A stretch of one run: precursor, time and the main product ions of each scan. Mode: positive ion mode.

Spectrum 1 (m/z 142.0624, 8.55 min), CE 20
Product m/z: 142.062, 115.082, 115.052, 114.040, 89.038, 65.037, 64.026, 63.024
norm. int.: 235, 328, 999, 211, 178, 281, 450, 385

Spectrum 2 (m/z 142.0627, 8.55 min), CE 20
Product m/z: 142.064, 140.046, 128.061, 116.057, 115.053, 89.035, 65.037, 64.025, 63.022, 62.015, 61.006, 53.037, 51.022, 41.038
norm. int.: 549, 95, 56, 94, 999, 77, 178, 61, 234, 67, 56, 70, 77, 88

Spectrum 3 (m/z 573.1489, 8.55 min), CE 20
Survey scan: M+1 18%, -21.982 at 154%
Product m/z: 573.148, 511.245, 398.121, 397.119, 299.195, 271.203, 271.162, 255.110, 237.070, 229.125, 204.085, 170.055, 133.048, 115.051
norm. int.: 568, 131, 324, 999, 169, 361, 150, 134, 131, 123, 182, 230, 161, 137

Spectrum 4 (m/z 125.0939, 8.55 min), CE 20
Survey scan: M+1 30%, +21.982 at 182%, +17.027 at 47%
Product m/z: 108.047, 86.915, 53.039, 51.021
norm. int.: 173, 173, 749, 999

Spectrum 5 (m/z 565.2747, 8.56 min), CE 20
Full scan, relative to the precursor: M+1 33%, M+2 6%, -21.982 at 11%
Product m/z: 565.275, 507.213, 390.248, 389.281, 389.245, 389.225, 388.258, 293.141, 267.069, 245.087, 172.065, 170.057, 129.052, 95.047
norm. int.: 605, 72, 366, 50, 999, 97, 58, 103, 83, 50, 55, 130, 47, 49

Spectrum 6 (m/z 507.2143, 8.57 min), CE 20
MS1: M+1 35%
Product m/z: 507.215, 448.218, 333.128, 314.212, 313.212, 313.176, 273.073, 253.191, 205.052, 203.068, 185.130, 149.055, 147.042, 135.113
norm. int.: 999, 191, 222, 169, 354, 366, 172, 232, 179, 222, 225, 160, 294, 185

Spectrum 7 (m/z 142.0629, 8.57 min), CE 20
Product m/z: 142.064, 116.694, 116.062, 116.047, 115.053, 90.044, 74.014, 65.036, 63.025, 57.941, 53.038, 53.000, 51.022
norm. int.: 326, 28, 124, 253, 999, 146, 115, 129, 144, 98, 149, 152, 121

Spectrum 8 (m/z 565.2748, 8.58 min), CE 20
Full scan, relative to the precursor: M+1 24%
Product m/z: 565.274, 563.203, 391.258, 390.247, 389.245, 387.138, 293.141, 245.032, 203.101, 169.058, 165.125, 154.090, 145.031, 61.039
norm. int.: 556, 30, 36, 132, 999, 33, 168, 33, 59, 33, 45, 31, 40, 30

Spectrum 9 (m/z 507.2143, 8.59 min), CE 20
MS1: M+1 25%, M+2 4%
Product m/z: 507.215, 404.113, 349.234, 330.128, 313.175, 271.208, 253.194, 253.115, 177.085, 159.077, 157.099, 155.083, 147.044, 123.043
norm. int.: 999, 297, 260, 235, 797, 277, 231, 433, 326, 223, 334, 363, 619, 289

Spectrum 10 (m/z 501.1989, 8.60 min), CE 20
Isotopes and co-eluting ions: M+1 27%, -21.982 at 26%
Product m/z: 330.142, 327.116, 325.193, 265.141, 264.097, 254.116, 247.130, 203.101, 151.073, 149.053, 117.068, 81.069, 62.059, 61.039
norm. int.: 80, 82, 208, 384, 67, 71, 183, 90, 999, 65, 73, 73, 145, 584

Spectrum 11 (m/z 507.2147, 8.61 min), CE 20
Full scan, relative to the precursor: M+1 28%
Product m/z: 507.217, 346.061, 331.074, 314.215, 313.176, 278.195, 269.111, 253.193, 195.133, 195.111, 163.073, 147.040, 133.098, 113.022
norm. int.: 999, 213, 210, 245, 283, 213, 199, 433, 227, 220, 220, 262, 230, 265

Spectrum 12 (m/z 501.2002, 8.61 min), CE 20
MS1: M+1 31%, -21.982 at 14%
Product m/z: 485.339, 326.131, 325.193, 266.140, 265.138, 260.127, 248.130, 247.130, 158.066, 151.072, 150.095, 127.077, 61.052, 61.039
norm. int.: 70, 124, 372, 77, 335, 70, 73, 255, 73, 999, 92, 68, 82, 441

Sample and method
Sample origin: Homo sapiens
MS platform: Bruker TIMS tof MS
Sample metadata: material: urine; extract: untreated raw urine; chromatography: Reversed phase; Bruker Intensity Solo 1.8 C18-2 (2.1 × 100 mm 1.8 μm 90 Å); factor: Metabolite peak Area; sample source: Urine
Project: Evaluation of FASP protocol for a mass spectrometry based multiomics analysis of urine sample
